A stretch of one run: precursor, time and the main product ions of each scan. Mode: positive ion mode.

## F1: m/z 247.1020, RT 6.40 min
82.070 27
91.053 27
91.061 41
105.067 18
117.070 22
119.093 25
133.069 42
145.098 33
147.080 26
149.026 33
154.076 20
158.108 18
165.107 19
171.090 22
173.137 25
191.073 22
202.129 26
205.091 33
218.097 97
220.109 33
232.115 71
233.124 100

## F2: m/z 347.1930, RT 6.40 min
109.104 36
119.085 45
119.097 25
121.102 100
122.107 23
123.042 37
123.051 41
133.104 22
147.116 24
148.041 30
159.118 23
167.121 31
169.109 23
188.108 34
189.161 74
197.139 31
218.055 25
230.126 38
243.137 50
247.055 22
256.228 26
261.156 25

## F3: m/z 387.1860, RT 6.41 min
114.092 2
224.165 2
247.167 100
248.171 10

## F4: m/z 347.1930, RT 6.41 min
95.049 93
105.072 46
119.090 88
121.101 46
122.099 40
123.047 100
131.084 32
133.100 37
146.102 39
147.118 77
148.126 51
161.134 32
182.154 37
182.161 34
189.161 38
190.172 34
221.118 48
251.181 67
265.188 34
311.195 45
329.172 36
329.228 41

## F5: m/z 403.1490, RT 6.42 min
121.103 10
128.073 10
131.084 10
149.100 19
164.109 20
165.092 65
173.099 8
180.137 8
185.101 21
221.133 12
222.150 20
223.137 18
237.128 29
238.135 8
239.145 20
239.213 40
240.160 100
265.126 43
283.134 15
293.119 17
311.125 8
325.143 17

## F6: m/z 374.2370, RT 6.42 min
110.061 7
110.067 4
128.070 16
128.077 6
154.079 2
163.117 2
175.116 5
192.134 3
210.151 100
211.155 12
333.169 2

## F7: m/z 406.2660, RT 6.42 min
114.095 32
126.057 38
149.100 20
175.150 20
191.111 24
207.130 20
219.134 31
231.113 29
236.162 44
236.171 59
241.167 25
242.166 34
306.208 23
318.243 100
319.237 21
362.307 46
365.192 27
376.217 22
388.280 36
388.297 27
389.244 46
389.289 34

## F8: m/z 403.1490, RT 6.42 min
110.061 7
121.102 13
128.076 7
131.082 7
131.092 6
149.096 26
164.106 17
165.092 92
180.141 8
185.096 10
205.123 7
221.136 7
222.149 28
223.134 31
237.129 18
239.146 11
239.208 6
240.160 100
265.123 29
283.129 8
293.115 8
325.143 8

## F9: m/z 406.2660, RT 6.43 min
100.116 36
110.064 39
114.094 43
140.108 25
149.102 39
163.113 30
165.089 32
167.094 27
177.104 29
206.115 24
236.161 33
241.168 37
242.119 25
242.161 28
242.174 67
289.199 31
318.242 100
362.310 69
388.295 32
389.222 42
389.256 31
406.261 41

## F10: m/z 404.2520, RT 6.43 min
110.062 3
114.093 3
121.103 17
128.070 10
131.085 17
149.097 22
163.112 7
164.104 9
164.113 15
165.092 98
166.103 4
180.142 15
182.116 3
204.136 3
204.147 3
205.126 5
222.151 23
223.135 25
240.160 100
240.195 4
241.161 8
283.207 4

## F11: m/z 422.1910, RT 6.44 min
102.052 14
102.058 20
120.066 100
163.147 13
173.132 20
211.147 14
229.158 25
231.142 12
239.141 31
240.144 11
257.152 16
258.206 72
259.142 17
285.146 11
303.154 27
303.164 73
332.185 13
358.203 21
376.214 49
377.216 17
404.208 37
405.211 20

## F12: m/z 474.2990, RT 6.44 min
114.090 5
131.087 5
143.106 5
149.098 10
149.108 4
192.102 5
251.089 7
266.217 4
292.192 11
292.225 5
293.234 4
303.242 9
310.200 100
310.217 31
310.237 9
310.252 7
311.206 18
311.223 4
347.301 4
398.324 4
457.226 4
457.322 5

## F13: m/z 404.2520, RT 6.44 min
110.063 4
113.100 3
121.096 4
121.102 12
125.097 4
128.070 12
131.086 15
149.096 21
161.097 3
163.111 6
164.109 21
165.092 100
166.097 5
180.138 6
204.143 8
222.149 17
222.162 4
223.135 22
240.160 91
240.200 3
241.166 7
404.248 5

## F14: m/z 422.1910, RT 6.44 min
74.061 15
102.051 18
102.057 10
120.067 100
149.097 14
161.134 16
163.148 14
173.133 14
211.154 11
229.160 47
239.146 29
240.147 11
257.159 10
258.206 32
259.131 15
303.160 71
304.163 15
332.185 15
376.213 43
377.216 12
404.211 51
405.215 15

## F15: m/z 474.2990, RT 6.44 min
114.093 38
125.101 10
143.110 15
149.098 10
161.061 12
168.141 10
175.151 11
186.149 10
210.151 12
232.144 9
252.192 14
292.197 19
292.219 15
292.231 14
310.195 35
310.207 100
310.231 36
311.208 42
311.221 17
396.464 10
456.234 10
457.236 12

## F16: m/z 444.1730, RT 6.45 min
134.081 4
142.045 17
142.052 24
190.173 3
220.132 3
233.078 7
234.081 3
239.158 4
280.189 5
280.209 3
299.162 27
300.164 7
325.144 5
343.152 100
344.155 14
382.195 11
383.210 5
400.206 4
426.183 5
426.198 5
426.235 4

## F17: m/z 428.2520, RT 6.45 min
93.070 4
95.088 5
107.046 7
114.093 4
140.108 20
149.098 9
158.119 100
159.123 7
185.015 5
191.073 4
229.157 4
237.073 4
237.205 7
264.152 25
264.163 78
265.118 4
265.159 6
265.195 4
290.099 5
326.142 4
385.197 5
387.188 5

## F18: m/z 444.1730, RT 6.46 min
142.048 47
176.149 4
182.159 6
233.075 6
280.192 17
295.201 4
299.160 40
299.179 8
325.138 5
343.151 100
344.151 11
344.168 4
382.200 20
383.182 4
392.933 4
400.182 5
403.180 8
404.066 5
404.168 4
426.182 5
426.197 4
426.228 8

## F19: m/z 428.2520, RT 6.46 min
94.075 5
100.112 5
114.098 21
131.085 6
140.105 17
149.099 6
158.118 65
161.092 6
186.129 6
189.093 6
221.149 6
228.138 5
253.201 6
264.161 100
264.195 8
265.163 32
287.129 5
290.711 9
307.163 9
340.243 5
392.192 5
410.300 6

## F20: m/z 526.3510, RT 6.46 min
288.235 3
362.252 100
363.255 11
526.347 5

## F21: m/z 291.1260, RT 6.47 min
119.097 62
121.067 79
130.085 50
133.100 61
135.082 55
138.066 42
145.097 58
147.075 50
147.081 88
147.089 74
154.099 63
159.117 68
160.129 58
173.102 57
175.118 88
177.131 54
184.099 75
194.080 55
219.105 45
231.146 59
274.234 100
281.083 46

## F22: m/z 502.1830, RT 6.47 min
114.102 3
288.160 3
290.255 3
302.170 5
309.298 2
320.231 3
320.717 4
338.198 9
339.234 3
350.165 7
350.186 8
368.184 2
384.253 5
396.188 3
403.091 2
411.174 2
440.169 5
440.197 4
440.212 3
445.191 2
484.196 100
485.202 27

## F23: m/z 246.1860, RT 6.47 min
91.059 71
105.037 22
105.070 35
107.087 100
117.069 57
122.097 22
124.090 43
143.084 25
145.103 25
160.110 50
161.125 26
174.127 44
175.135 40
175.144 45
190.079 25
202.073 28
202.161 98
203.094 44
203.166 61
217.188 33
230.095 22
231.086 22

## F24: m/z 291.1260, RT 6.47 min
93.080 34
105.066 37
119.082 44
121.030 35
128.060 42
131.085 100
131.093 68
133.074 80
133.100 34
143.084 39
145.063 46
149.101 36
161.020 84
161.095 46
165.096 41
189.134 41
203.104 36
209.096 40
218.166 73
249.166 57
264.168 36
273.135 58

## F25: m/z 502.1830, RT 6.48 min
149.098 3
286.084 3
302.174 5
302.188 8
320.195 3
320.221 3
338.198 14
338.231 6
344.191 7
350.168 4
350.186 3
357.169 3
384.249 9
384.263 8
401.165 4
403.100 4
412.173 4
440.204 6
471.974 3
484.194 100
485.195 14
485.220 4

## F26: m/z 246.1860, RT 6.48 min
91.056 26
105.069 32
124.084 48
130.070 36
131.087 32
134.097 28
145.099 21
147.084 30
160.114 23
161.120 100
162.128 50
163.046 21
174.131 35
175.142 23
178.088 22
187.113 21
188.144 31
189.155 21
202.163 21
203.168 39
216.169 26
231.200 22

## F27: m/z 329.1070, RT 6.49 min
79.060 51
92.065 54
109.073 46
117.070 63
132.049 65
133.104 49
137.079 55
137.096 51
144.971 58
149.095 100
173.062 74
177.022 53
183.086 62
185.094 58
185.138 92
188.111 96
189.130 77
223.117 83
230.115 49
254.122 51
256.167 71
265.245 72

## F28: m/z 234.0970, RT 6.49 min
77.041 5
79.060 7
91.058 8
105.071 8
107.091 7
112.044 10
116.053 8
118.066 5
120.041 8
127.055 5
128.058 6
128.066 15
129.070 100
130.065 8
130.073 5
142.068 8
154.068 13
156.082 70
157.081 6
219.107 18
220.118 5
232.114 7

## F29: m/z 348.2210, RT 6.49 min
84.050 4
102.052 21
102.059 27
121.067 26
125.026 10
137.058 5
140.108 5
164.107 4
175.114 6
177.136 3
184.134 100
184.167 9
185.134 5
193.122 5
203.107 5
210.114 3
221.113 5
222.187 5
238.139 4
305.168 3
320.227 9
330.207 3

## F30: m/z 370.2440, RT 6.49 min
93.069 6
114.094 3
121.101 7
124.078 2
131.083 5
131.093 4
145.107 2
149.097 6
185.105 3
188.144 100
189.147 7
206.156 14
207.157 2
243.174 2
265.124 3
283.146 2
314.169 3
329.139 47
329.175 2
330.138 10
353.221 2

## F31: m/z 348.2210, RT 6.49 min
102.057 29
121.065 100
122.070 9
125.025 49
137.061 15
140.110 12
164.112 9
174.128 10
175.114 35
177.125 11
184.135 36
194.154 11
221.120 32
222.188 33
238.140 15
238.152 15
266.143 13
292.190 9
320.214 10
320.228 13
321.226 11
348.219 17

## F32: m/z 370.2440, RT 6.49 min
91.057 5
93.071 4
100.116 2
119.085 2
121.101 13
131.087 11
145.099 2
149.100 12
172.108 2
188.143 53
189.150 3
206.154 26
235.097 2
314.175 13
314.193 2
315.177 5
326.209 3
326.934 3
329.137 100
329.169 2
330.132 5
330.141 15

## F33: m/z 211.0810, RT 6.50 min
91.054 19
115.054 22
129.074 15
141.070 52
152.065 20
153.069 60
154.080 13
155.088 100
156.085 11
165.075 34
167.087 46
168.092 58
178.076 72
178.086 35
179.087 21
181.067 88
182.071 19
183.118 14
193.102 22
195.087 16
196.088 56
196.103 14

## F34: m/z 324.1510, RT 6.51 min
79.050 4
79.057 4
93.070 4
105.071 75
106.075 10
115.054 5
119.090 6
132.057 45
133.065 100
147.078 6
147.085 7
147.095 4
148.098 4
161.059 34
162.063 5
172.088 4
193.085 9
217.098 4
222.112 6
243.111 4
245.153 5
261.154 6

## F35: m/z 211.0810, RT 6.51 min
115.054 22
128.069 10
129.070 25
141.069 44
141.078 27
152.061 26
153.066 16
153.074 31
154.078 32
155.085 64
155.097 17
165.071 30
167.085 46
168.092 24
168.099 18
169.101 25
178.078 100
179.082 14
181.066 77
193.105 17
195.075 13
196.091 45

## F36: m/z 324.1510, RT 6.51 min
91.055 8
91.061 5
93.072 7
103.055 6
105.070 55
106.074 8
110.105 4
119.096 4
127.066 4
132.049 4
132.057 27
133.066 100
147.077 6
147.088 10
161.061 21
165.096 6
171.085 6
193.081 7
193.088 6
223.070 4
231.156 5
250.136 7

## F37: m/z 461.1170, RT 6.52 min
149.025 3
197.036 2
207.066 17
207.079 3
220.131 4
220.145 2
265.108 100
266.114 3
266.123 3
296.221 2
297.221 2
298.162 6

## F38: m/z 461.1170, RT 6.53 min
149.024 4
149.100 3
166.125 2
197.045 3
207.066 19
208.070 3
220.136 5
237.082 3
265.108 100
266.106 5
266.120 4
276.738 3
296.232 2
297.222 3
298.201 3

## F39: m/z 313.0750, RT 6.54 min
93.075 48
109.104 62
111.054 41
131.091 59
139.116 41
150.048 93
150.130 44
155.092 90
170.076 59
174.129 40
183.180 40
184.173 48
185.133 52
213.197 52
225.157 100
231.096 42
247.078 46
255.171 98
265.138 89
282.162 81
284.189 80
296.225 49

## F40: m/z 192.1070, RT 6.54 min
68.982 6
91.054 100
93.072 3
105.070 5
105.077 5
106.065 6
119.048 78
119.086 5
119.094 4
120.056 7
128.068 4
129.083 4
134.066 4
144.087 5
147.102 3
149.052 4
150.031 3
150.042 3
151.053 23
151.060 10
167.068 3
178.076 6

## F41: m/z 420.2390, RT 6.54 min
114.092 19
121.101 21
131.089 21
149.024 75
149.033 23
149.103 11
189.050 23
189.056 44
191.070 12
207.065 56
207.073 17
220.126 11
220.136 14
220.146 14
247.092 24
247.106 21
256.158 73
256.194 31
257.128 18
257.153 11
277.072 100
339.213 12

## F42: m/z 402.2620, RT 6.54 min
105.070 11
114.094 8
138.092 20
140.107 12
149.095 6
156.105 5
158.117 6
158.126 9
185.097 17
203.109 5
221.137 5
238.182 100
239.149 9
239.184 21
240.194 80
241.204 11
265.133 6
283.132 9
293.127 5
325.156 10
385.172 10
402.268 7

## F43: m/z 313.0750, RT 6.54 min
67.058 43
96.088 39
98.100 100
119.087 50
121.109 54
123.122 30
131.095 49
157.073 34
158.110 42
161.131 74
174.128 70
175.110 43
187.095 55
189.096 45
190.099 42
196.172 45
197.004 29
206.107 48
216.137 34
217.146 50
267.167 42
284.192 33

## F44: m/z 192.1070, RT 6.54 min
79.051 4
91.055 86
93.066 9
105.070 12
107.085 5
110.009 13
115.055 4
115.061 4
117.072 6
119.050 100
119.089 5
120.054 9
121.037 5
121.068 5
131.080 4
139.053 4
149.025 5
151.056 40
152.055 8
165.068 8
177.067 7
190.060 6

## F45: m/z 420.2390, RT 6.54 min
121.099 8
133.028 10
149.024 94
149.104 20
150.099 8
165.092 10
175.041 10
189.056 76
196.173 9
203.149 16
207.066 57
215.091 12
220.137 18
220.181 9
247.096 51
256.156 41
256.190 18
277.071 100
277.083 31
335.120 16
384.182 9
420.243 9

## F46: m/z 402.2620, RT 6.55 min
95.089 8
119.090 6
121.105 6
133.062 5
138.091 14
158.121 6
171.117 5
185.099 10
209.132 9
210.138 6
237.129 23
238.182 100
239.190 7
240.199 74
241.196 8
243.186 6
247.112 6
265.123 24
267.149 5
293.113 6
327.159 5
385.217 6

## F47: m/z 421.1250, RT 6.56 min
114.090 15
121.029 9
121.097 5
127.037 6
133.027 5
149.022 95
149.032 25
157.052 8
166.123 7
189.057 100
190.060 11
191.079 8
196.176 8
207.065 94
215.097 9
227.155 6
247.097 38
258.181 5
277.069 76
277.084 19
278.073 14
335.118 10

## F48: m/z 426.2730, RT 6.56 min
91.054 2
114.094 4
121.065 2
121.102 7
131.082 2
131.093 4
149.097 12
165.151 21
180.102 4
262.180 100
263.184 14
385.197 2
389.824 2

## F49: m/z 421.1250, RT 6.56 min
106.082 6
113.067 5
114.091 11
114.100 5
133.029 5
149.025 100
157.063 7
166.130 5
189.056 68
190.058 6
207.065 63
247.100 33
265.111 7
265.124 9
265.152 8
277.071 82
278.069 5
335.112 8
361.163 5
363.126 8
380.144 5
397.318 5

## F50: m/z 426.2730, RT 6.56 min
100.114 2
114.088 4
114.099 3
121.065 3
131.085 4
149.095 5
149.104 3
162.089 2
163.115 2
165.152 17
177.135 2
180.107 3
262.141 3
262.182 100
263.179 10
263.190 5
339.118 2
385.208 3

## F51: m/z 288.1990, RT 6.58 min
105.055 3
107.083 3
131.075 9
133.101 3
146.097 100
147.078 6
147.087 11
147.101 7
151.119 3
165.075 3
169.090 4
172.123 3
177.054 3
186.133 4
187.102 4
196.124 4
206.151 4
228.048 4
241.154 3
271.221 3
273.074 4
285.038 3

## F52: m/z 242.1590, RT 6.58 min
128.067 4
141.074 5
148.020 9
148.029 7
171.095 5
171.104 17
172.115 7
182.097 5
184.110 5
184.121 13
185.120 94
186.121 7
186.130 8
198.128 13
199.135 100
200.137 15
209.130 4
212.147 8
213.149 10
213.158 11
217.055 4
227.168 5

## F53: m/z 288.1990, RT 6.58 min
119.087 7
121.111 7
123.087 7
125.094 7
130.074 10
131.073 22
131.084 9
141.072 8
146.097 100
147.084 11
147.103 14
149.093 7
159.099 9
189.101 8
202.117 9
203.116 7
206.185 10
209.128 13
218.122 8
260.155 18
270.221 16
288.199 20

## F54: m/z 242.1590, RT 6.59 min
105.054 3
123.123 3
148.016 7
148.024 16
158.091 3
170.096 3
171.106 32
179.068 3
184.115 16
185.122 100
186.123 11
186.133 6
198.130 22
199.136 86
199.146 22
200.140 16
200.152 4
213.146 11
213.156 12
214.152 6
226.166 3
227.167 8

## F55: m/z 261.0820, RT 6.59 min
79.054 8
80.065 19
81.032 8
81.037 7
83.011 9
91.056 10
93.069 7
95.051 25
107.047 8
107.055 9
123.045 58
125.025 19
134.072 8
135.080 16
140.047 39
147.046 10
162.066 9
163.076 9
167.073 6
179.071 44
180.078 100
181.080 7

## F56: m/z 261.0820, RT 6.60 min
69.034 9
79.054 11
80.062 12
81.032 7
81.041 7
83.014 10
91.057 10
95.046 9
95.052 9
107.049 19
117.073 16
123.044 53
125.024 24
125.062 7
133.068 9
135.082 22
140.044 24
140.051 12
161.061 8
162.067 9
179.072 50
180.079 100

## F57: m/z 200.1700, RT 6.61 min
71.050 17
79.056 18
88.077 100
88.082 46
95.089 17
102.089 38
102.097 50
116.107 23
117.069 18
127.060 18
129.070 14
130.082 23
142.075 14
144.089 14
153.072 24
157.095 13
158.100 17
168.064 14
168.100 13
171.111 19
186.063 13
186.097 13

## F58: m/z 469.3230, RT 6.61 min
100.115 4
114.093 59
121.102 5
164.108 8
181.134 3
187.001 5
187.009 3
196.170 5
197.172 4
210.149 4
220.184 6
228.157 5
228.166 6
246.207 3
266.211 5
279.208 4
287.175 100
288.179 19
305.185 3
306.210 9
397.306 8
469.323 8

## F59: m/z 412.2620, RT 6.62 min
93.070 2
114.091 19
121.106 3
131.085 6
149.025 9
149.093 5
166.089 2
166.126 5
206.119 3
207.069 4
248.165 100
249.168 9
326.283 2
397.308 4

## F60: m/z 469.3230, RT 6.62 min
100.117 6
114.092 100
155.130 9
166.123 8
187.001 7
196.173 12
209.163 6
220.190 7
228.161 11
279.208 9
287.177 100
288.182 27
305.190 9
306.165 6
306.200 12
306.213 24
341.254 6
378.317 13
396.333 5
397.302 14
397.331 6
469.328 10

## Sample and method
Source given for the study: cover crops
Preparation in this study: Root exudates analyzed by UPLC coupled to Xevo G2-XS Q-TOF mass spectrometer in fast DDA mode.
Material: root exudate
Data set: CoverCrop RootExudates LCMS/MS DDA
Accession: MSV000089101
